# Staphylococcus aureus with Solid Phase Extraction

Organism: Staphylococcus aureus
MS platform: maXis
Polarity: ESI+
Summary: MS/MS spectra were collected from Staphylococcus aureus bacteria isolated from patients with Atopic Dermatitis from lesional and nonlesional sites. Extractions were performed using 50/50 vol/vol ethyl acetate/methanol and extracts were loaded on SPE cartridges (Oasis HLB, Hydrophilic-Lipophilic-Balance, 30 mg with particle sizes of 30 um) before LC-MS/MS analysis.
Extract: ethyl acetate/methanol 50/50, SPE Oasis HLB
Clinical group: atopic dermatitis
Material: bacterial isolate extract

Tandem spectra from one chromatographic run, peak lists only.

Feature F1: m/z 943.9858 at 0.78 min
strong (>30%): 943.985
medium (5-30%): 247.936 751.607
weak (<5%): 357.054 650.081 752.577 783.059

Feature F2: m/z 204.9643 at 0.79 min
strong (>30%): 188.071
medium (5-30%): 115.056 118.062 132.059 132.080 147.070 160.084 164.008 170.058 188.035 189.071
weak (<5%): 203.002

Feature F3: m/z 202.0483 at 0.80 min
strong (>30%): 202.047
medium (5-30%): 87.027 118.932 127.076 132.096 156.982 161.065 161.946 179.979 183.027 184.092 186.108 199.182
weak (<5%): 162.001

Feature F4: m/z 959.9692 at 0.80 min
strong (>30%): 957.999 959.961
medium (5-30%): 272.939 350.982 413.926 529.760 582.739 713.953 822.728 843.570 957.887

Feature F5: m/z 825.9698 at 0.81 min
strong (>30%): 825.969
medium (5-30%): 203.915 225.929 227.082 228.914 229.899 243.891 245.863 245.899 245.946 247.896 252.917 263.909 266.891 280.903 288.880 290.879 320.918 321.933 338.887 339.894 357.910 358.898 407.895 411.962 447.917 449.851 469.908 470.930 544.922 581.944 583.925 622.031 693.943 695.859 824.058

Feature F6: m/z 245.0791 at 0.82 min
strong (>30%): 203.032
medium (5-30%): 181.107 187.115 245.079
weak (<5%): 204.036

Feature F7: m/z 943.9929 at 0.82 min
strong (>30%): 943.994
medium (5-30%): 249.056 283.106 403.880 411.914 414.954 579.957 677.967 729.928
weak (<5%): 106.901 867.932

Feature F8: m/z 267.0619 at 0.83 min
strong (>30%): 267.065
medium (5-30%): 145.130 225.013 227.033 244.906 265.119 265.249

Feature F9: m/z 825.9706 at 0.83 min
strong (>30%): 825.969
medium (5-30%): 227.900 245.892 250.878 308.917 337.898 358.898 523.964 532.795 581.926 601.958 645.012
weak (<5%): 191.950 248.991 258.955 263.902 296.923 319.903 339.898 353.809 470.937 477.083 561.925 579.897 583.867 609.294 660.023 676.210 677.946 693.929 695.949 727.005 810.149 821.288

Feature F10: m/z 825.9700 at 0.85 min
strong (>30%): 825.963
medium (5-30%): 205.088 226.896 233.975 234.960 245.864 245.900 247.887 247.909 263.904 299.922 337.917 339.895 347.945 351.959 357.909 360.886 365.945 371.999 384.966 431.937 469.927 470.928 517.943 543.979 561.920 570.053 581.839 581.925 582.893 582.930 583.258 612.032 623.062 693.944 790.972

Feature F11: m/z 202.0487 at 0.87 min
strong (>30%): 202.047
medium (5-30%): 87.028 134.015 163.019 173.129 177.981 180.019 183.118 184.103 184.997
weak (<5%): 143.097

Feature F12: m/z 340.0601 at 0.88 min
strong (>30%): 340.057
medium (5-30%): 83.019 111.074 188.034 197.048 262.866 281.152 314.924 321.034

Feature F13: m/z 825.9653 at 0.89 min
strong (>30%): 825.974
medium (5-30%): 245.892 263.906 316.894 337.898 376.904 429.910 449.904 469.919 563.927 581.931 693.948 711.941
weak (<5%): 225.936 229.914 241.945 247.882 266.890 301.918 320.925 333.905 339.889 355.908 357.911 359.907 378.897 411.180 411.826 520.910 542.064 559.888 565.946 565.968 673.845 695.931 822.018

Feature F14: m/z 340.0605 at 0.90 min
strong (>30%): 340.057
medium (5-30%): 175.033 197.051 204.023 225.019 238.053 320.399 322.215 338.128

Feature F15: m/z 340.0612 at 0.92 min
strong (>30%): 340.061
medium (5-30%): 197.048 272.856 278.906 320.043

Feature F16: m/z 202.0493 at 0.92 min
strong (>30%): 202.049
medium (5-30%): 163.023 177.947 185.157

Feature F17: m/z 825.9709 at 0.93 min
strong (>30%): 825.971
medium (5-30%): 166.023 171.997 229.915 232.936 245.902 247.900 266.809 269.945 273.925 274.938 309.977 315.914 317.890 327.945 331.956 335.892 337.894 343.953 349.975 359.929 379.896 451.914 468.929 545.954 545.984 581.922 582.918 693.941
weak (<5%): 266.882 311.882 346.927 358.898 378.893 452.902 622.011

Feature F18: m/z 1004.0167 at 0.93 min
strong (>30%): 943.993 945.005
medium (5-30%): 410.775 454.928 509.920 579.250 628.061 736.804 761.694 940.982 943.884 943.913 945.061 945.982 950.804
weak (<5%): 743.829 944.914

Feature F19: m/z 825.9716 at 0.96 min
strong (>30%): 825.970
medium (5-30%): 243.898 266.888 337.904 469.917 581.952 693.951
weak (<5%): 167.942 227.926 232.915 238.956 244.871 245.886 248.985 252.935 263.898 263.916 265.909 272.937 301.932 315.901 327.981 338.907 339.924 348.970 358.009 358.882 375.906 397.924 449.919 471.899 471.926 545.944 622.033 652.894 745.143

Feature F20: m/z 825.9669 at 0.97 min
strong (>30%): 825.972
medium (5-30%): 245.898 333.964 413.933 582.914 693.950 823.039
weak (<5%): 183.820 248.998 250.888 266.898 268.878 310.883 330.964 337.862 337.901 355.871 359.903 370.979 431.960 449.904 467.906 467.937 510.930 512.099 515.022 523.945 559.938 581.913 583.172 620.062 622.024 677.981 695.980 713.774 818.607

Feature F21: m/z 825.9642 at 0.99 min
strong (>30%): 825.970
medium (5-30%): 201.899 205.108 243.895 244.882 245.903 248.902 255.942 266.887 276.937 292.930 317.934 336.890 355.917 356.890 357.869 358.905 378.044 407.904 412.929 469.898 471.915 557.201 566.923 581.935 583.963 642.206 679.968 695.949 784.851 807.975 822.005
weak (<5%): 299.933 445.939 563.900 789.973

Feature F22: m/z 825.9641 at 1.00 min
strong (>30%): 825.965
medium (5-30%): 192.927 227.011 229.928 263.901 299.959 581.923 622.033 693.964 714.687
weak (<5%): 243.264 245.885 246.919 247.926 256.951 265.904 274.083 294.935 321.927 335.910 337.905 339.902 355.914 357.917 360.902 371.980 431.932 451.924 460.110 468.051 469.909 471.883 637.400 711.095 805.114 822.001

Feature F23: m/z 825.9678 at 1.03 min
strong (>30%): 825.966
medium (5-30%): 176.971 215.967 246.926 247.940 263.899 265.900 266.876 268.879 278.793 306.895 327.042 340.907 350.954 357.926 376.897 427.914 449.920 469.922 490.901 581.943 693.938 693.972 694.215 695.946 808.828
weak (<5%): 244.879 254.921 264.892 337.912 350.055 382.996 468.852 471.899 544.319 583.889

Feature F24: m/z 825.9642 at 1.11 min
strong (>30%): 825.968
medium (5-30%): 230.897 245.884 319.932 320.918 469.918 471.941 579.926 583.940 622.036 693.942 693.981 696.965
weak (<5%): 238.962 247.890 248.905 250.907 265.906 272.916 299.904 299.932 313.905 315.903 321.939 339.895 342.894 356.893 388.974 453.974 561.929 581.797 581.935 582.941 693.886 695.939 717.930

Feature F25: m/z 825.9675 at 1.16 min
strong (>30%): 825.965
medium (5-30%): 245.898 246.895 358.895 469.917 693.842 693.926
weak (<5%): 96.920 175.990 206.098 256.889 259.934 263.902 274.948 299.925 304.901 315.902 337.897 355.922 358.866 359.911 388.800 414.962 471.924 473.981 503.863 545.937 579.926 582.930 583.921 619.032 621.998 755.120 770.194 823.016 824.019

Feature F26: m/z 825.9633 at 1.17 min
strong (>30%): 825.967
medium (5-30%): 245.892 263.903 264.140 267.899 287.934 297.926 315.899 321.932 357.910 447.917 469.919 562.890 581.937 622.036 693.946 694.939 695.950 780.152
weak (<5%): 233.908 263.851 265.900 266.878 303.889 346.942 409.898 416.956 433.157 450.905 455.163 470.910 529.939 561.929 582.911 612.008 717.898

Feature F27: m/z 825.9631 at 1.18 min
strong (>30%): 825.971
medium (5-30%): 245.888 249.891 263.909 328.971 429.906 449.912 561.912 581.941 693.943
weak (<5%): 205.091 241.103 246.921 265.836 274.927 277.951 299.920 309.971 330.907 337.946 357.881 364.905 366.938 390.997 447.920 451.922 469.931 541.935 563.930 582.956 583.921 633.051 635.943 677.977 695.942 715.943

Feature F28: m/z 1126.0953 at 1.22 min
strong (>30%): 188.068 205.095 922.001
medium (5-30%): 146.049 189.077 206.094 249.062 323.875 522.809 565.953 922.806 923.024 958.993
weak (<5%): 188.192 204.759 204.989 355.178 545.944 724.075 879.943 920.941 943.997

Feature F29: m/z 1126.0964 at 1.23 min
strong (>30%): 188.073 205.098
medium (5-30%): 182.054 189.079 206.096 210.141 677.971 707.005 790.012 790.996 849.835 922.005
weak (<5%): 140.071 159.087 321.915 329.979 385.752 490.984 507.298 508.897 583.985 660.602 689.228 922.999 923.081 943.960 944.005 945.973 993.932

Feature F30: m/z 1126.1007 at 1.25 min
strong (>30%): 188.071 205.095 922.013
medium (5-30%): 189.077 190.075 206.075 206.097 210.112 566.934 620.851 881.031 927.029
weak (<5%): 189.058 205.054 209.074 253.134 658.870 677.972 760.263 848.811 921.820 922.981 923.057 923.987 943.995 944.988 945.034 1024.893

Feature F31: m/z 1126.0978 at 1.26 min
strong (>30%): 188.069 205.098
medium (5-30%): 206.097 922.014 923.048
weak (<5%): 159.093 170.060 203.026 205.899 206.073 207.098 422.518 495.947 610.669 677.960 690.875 789.961 852.923

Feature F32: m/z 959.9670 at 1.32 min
strong (>30%): 958.000 959.953
medium (5-30%): 286.912 447.909 453.948 660.919 733.012 804.025 825.890 825.980 843.998 927.916
weak (<5%): 78.995 339.937 391.953 645.719 911.501

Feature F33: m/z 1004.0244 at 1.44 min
strong (>30%): 943.995
medium (5-30%): 298.838 514.898 922.023 943.893 945.005 946.006
weak (<5%): 255.782 348.853 413.263 416.920 700.132 825.916 841.925 901.992 943.847 944.751 944.893 945.963 950.617

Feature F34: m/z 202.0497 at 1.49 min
strong (>30%): 202.050
medium (5-30%): 114.036 170.114
weak (<5%): 182.044

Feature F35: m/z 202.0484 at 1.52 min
strong (>30%): 202.048
medium (5-30%): 155.084 161.099 185.096

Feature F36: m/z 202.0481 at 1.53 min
strong (>30%): 202.051
medium (5-30%): 144.064 177.979 190.954
weak (<5%): 178.997

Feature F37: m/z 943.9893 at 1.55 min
strong (>30%): 943.991
medium (5-30%): 261.025 270.001 413.932 480.487 588.768 769.987 790.000
weak (<5%): 180.917 283.111 335.927 397.339 440.050 545.962 657.926 845.940 902.011 902.938 907.765 930.706

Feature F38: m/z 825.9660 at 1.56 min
strong (>30%): 825.964
medium (5-30%): 144.036 245.891 263.912 266.888 307.909 453.953 471.919 561.921 581.934 693.945
weak (<5%): 228.887 250.914 259.959 264.889 279.921 299.947 311.148 337.903 346.929 368.932 377.906 393.090 413.941 439.838 449.913 469.915 474.930 599.929 624.088 656.924 673.974 675.977 695.920 701.070 789.845

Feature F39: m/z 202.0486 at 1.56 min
strong (>30%): 202.049
medium (5-30%): 80.950 183.025 183.113

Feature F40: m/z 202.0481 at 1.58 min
strong (>30%): 202.049
medium (5-30%): 96.028 114.089
weak (<5%): 184.930
